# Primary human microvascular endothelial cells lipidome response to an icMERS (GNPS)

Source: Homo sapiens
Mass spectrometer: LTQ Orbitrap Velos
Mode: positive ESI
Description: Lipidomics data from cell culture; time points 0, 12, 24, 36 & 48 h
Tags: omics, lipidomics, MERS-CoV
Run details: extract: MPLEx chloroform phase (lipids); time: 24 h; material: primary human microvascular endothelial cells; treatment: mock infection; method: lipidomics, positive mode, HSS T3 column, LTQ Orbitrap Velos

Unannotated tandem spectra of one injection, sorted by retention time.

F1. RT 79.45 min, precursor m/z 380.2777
148.1551=514
151.1779=1016
212.2510=668
234.0956=561
238.0750=1008
268.2245=894
270.3217=983
294.8211=809
297.9990=739
306.3356=1307
316.2278=637
321.3931=2822
322.2189=992
338.2600=1059
344.3870=1393
345.0961=558
362.2836=10000
363.1632=3621

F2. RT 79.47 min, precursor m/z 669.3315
277.3131=1199
295.2714=9028
340.0589=2815
550.9675=471
552.6840=2496
650.9090=1350
652.2343=10000

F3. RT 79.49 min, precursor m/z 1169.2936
490.5997=1237
689.9792=1685
720.8971=1485
749.1738=2002
826.1767=1097
871.3947=850
955.1843=1464
1015.2994=1339
1081.3777=1080
1088.4795=917
1113.5962=1200
1127.5201=1689
1131.3916=1158
1133.3199=4148
1134.2507=2949
1151.3876=10000
1152.5388=5592
1160.6736=2035

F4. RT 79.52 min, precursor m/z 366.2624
111.1147=602
289.3589=588
291.1218=659
306.8519=1105
309.0764=10000
311.2494=676
321.2537=529
330.1752=568
331.2415=2137
340.1465=1984
344.2327=645
348.3215=2876
349.3747=3235

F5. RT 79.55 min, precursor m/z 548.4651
213.1698=629
282.1895=1133
305.2763=807
306.2631=772
313.2651=1157
367.3316=673
399.2065=1064
408.0699=1103
474.2099=573
475.3221=1015
487.7889=798
490.2787=9656
491.2895=1211
502.5446=821
512.5970=699
530.4293=5154
531.4050=10000
532.3654=980

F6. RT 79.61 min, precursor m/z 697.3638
165.0887=479
305.3720=2397
323.3974=10000
340.0391=2944
580.6677=2568
678.4536=1082
679.8925=5464
680.5458=5415

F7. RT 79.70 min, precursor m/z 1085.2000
507.7927=486
731.5051=1078
769.4556=701
799.9707=702
805.6988=609
832.8132=638
924.3979=546
926.7198=597
938.2172=714
942.4714=834
944.0565=757
985.7021=607
1025.1078=812
1032.2166=555
1039.3864=927
1050.3220=1366
1067.4855=8857
1068.2966=10000

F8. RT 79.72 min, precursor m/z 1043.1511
299.7772=451
405.3394=420
769.6977=411
781.8584=509
805.6873=501
900.1712=616
997.3279=514
1007.8813=434
1025.2585=5415
1026.2662=10000

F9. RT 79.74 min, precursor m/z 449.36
99.1186=2390
141.1320=9326
142.1404=6499
150.1078=515
289.0884=3564
290.2373=8105
291.2543=10000
307.3288=479
308.2307=3357
309.2488=4897
391.2906=427
431.4823=2498

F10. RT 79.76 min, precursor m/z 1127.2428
225.1675=490
356.2928=550
370.3647=606
547.0780=544
711.9398=751
741.4930=446
842.6366=571
929.1196=484
987.0314=452
998.1335=618
1014.2975=447
1029.1696=1105
1046.3915=476
1091.5151=953
1092.3672=3218
1093.3677=726
1109.2694=4680
1110.2590=10000

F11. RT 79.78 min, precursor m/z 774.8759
774.4479=52
774.5075=53
774.5775=64
774.6332=56
774.8770=10000
775.0956=59
775.1614=69
775.2276=66
775.2917=59
775.3600=50

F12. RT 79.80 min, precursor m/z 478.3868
102.1273=1033
167.9928=1654
263.8992=610
304.9036=2335
322.9138=2113
360.8378=3379
419.8515=10000

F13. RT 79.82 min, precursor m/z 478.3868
168.0859=601
232.2878=815
280.2663=607
311.3158=939
361.0584=742
402.0245=670
404.0914=1434
418.3797=2196
419.1246=899
420.0921=2978
421.3519=562
433.2899=1252
442.5147=655
443.2642=1229
447.7879=603
460.3426=10000
461.4189=4895
462.5370=1729

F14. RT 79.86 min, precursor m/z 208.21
100.1115=10000
182.1893=4629

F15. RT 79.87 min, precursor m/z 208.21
148.9092=5381
153.1695=765
163.0833=1240
166.1378=826
167.0057=10000
170.1746=544
179.2075=2205
186.1376=1758
190.2059=1567

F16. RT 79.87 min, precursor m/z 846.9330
184.0730=1044
338.3773=407
356.3878=10000
846.9336=6040

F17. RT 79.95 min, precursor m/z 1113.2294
1078.3301=494
1094.8419=734
1095.7289=1948
1096.3309=10000

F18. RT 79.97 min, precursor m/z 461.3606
85.1096=3413
113.1116=561
141.1131=7520
149.0814=1177
155.0976=6113
289.1336=10000
303.2114=7656
307.2406=3943
321.2436=3518
443.3014=561

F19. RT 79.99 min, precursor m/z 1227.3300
1209.1458=747
1210.3757=10000
1211.0271=544

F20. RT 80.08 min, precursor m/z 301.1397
157.1728=845
167.1849=1113
179.2310=750
193.1539=775
195.1320=2462
202.9621=1070
209.2586=799
213.1964=821
241.2175=2372
245.2096=2023
273.9877=1057
279.1077=675
283.2921=10000
284.3025=2653

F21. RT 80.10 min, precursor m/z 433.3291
99.1268=2380
127.0849=7271
141.1841=7612
149.1164=2279
275.1021=9961
289.1726=10000
293.2203=2683
307.2166=1954
320.9468=1204
322.9605=720
415.4083=724
416.3343=626

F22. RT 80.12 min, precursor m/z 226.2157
57.9823=849
123.1156=492
164.1296=1951
166.1330=5972
167.1733=987
168.1522=1606
169.1475=4836
169.8701=939
180.2179=7422
185.1380=1650
186.0836=825
190.7859=421
192.2372=1356
198.1397=480
208.2447=10000

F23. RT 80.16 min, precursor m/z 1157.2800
268.3123=3639
456.5046=3744
523.0894=2803
595.0162=4822
606.8277=2816
609.8572=2277
628.2632=5648
740.0828=2719
881.1148=2339
913.9480=3319
1093.7786=2495
1097.4698=2320
1113.4449=4311
1117.2168=4021
1124.2198=2856
1127.0538=3072
1139.5693=1888
1140.3340=10000

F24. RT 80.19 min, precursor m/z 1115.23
281.1518=463
336.3517=1473
476.3855=523
499.5323=864
520.7559=706
564.6800=507
665.3448=683
667.0114=673
736.8779=498
856.6899=1052
987.3278=946
1058.1898=951
1072.1285=979
1075.6331=1425
1079.3008=488
1097.1483=4814
1098.2985=10000
1107.1216=946

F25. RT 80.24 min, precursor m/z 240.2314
71.9877=1536
114.0972=403
124.1562=418
136.0853=2654
138.1704=712
166.1369=1416
179.1689=894
180.1927=6138
181.2006=5327
182.0244=10000
195.1871=561
198.1563=1870
222.2676=4070
225.2285=410

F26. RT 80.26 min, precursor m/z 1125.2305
667.6045=486
880.0345=411
989.6418=468
996.5446=574
1020.6211=504
1027.3657=614
1064.1337=491
1081.2804=692
1082.4590=415
1089.3007=469
1090.4132=2289
1095.5359=410
1107.4363=5984
1108.4054=10000

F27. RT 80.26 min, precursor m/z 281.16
100.9616=1411
123.0600=1261
149.0232=6387
150.0266=9731
151.0272=10000
187.8760=1470
267.0679=1213

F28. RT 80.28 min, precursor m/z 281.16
149.0414=1394
149.9911=1718
151.0174=2065
205.1037=2473
206.0773=5342
207.0638=10000
263.1838=1986
264.2740=823

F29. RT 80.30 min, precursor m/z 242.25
117.1152=439
123.0487=764
140.1478=465
143.0814=4395
144.0752=521
169.1375=1705
181.9198=10000
183.0410=4338
184.1397=8516
196.2473=2377
200.0047=1241
224.2016=1774
225.2370=1913

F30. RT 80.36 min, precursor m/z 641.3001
267.2621=5566
340.0294=1919
524.6046=1348
622.8693=1482
624.2085=10000
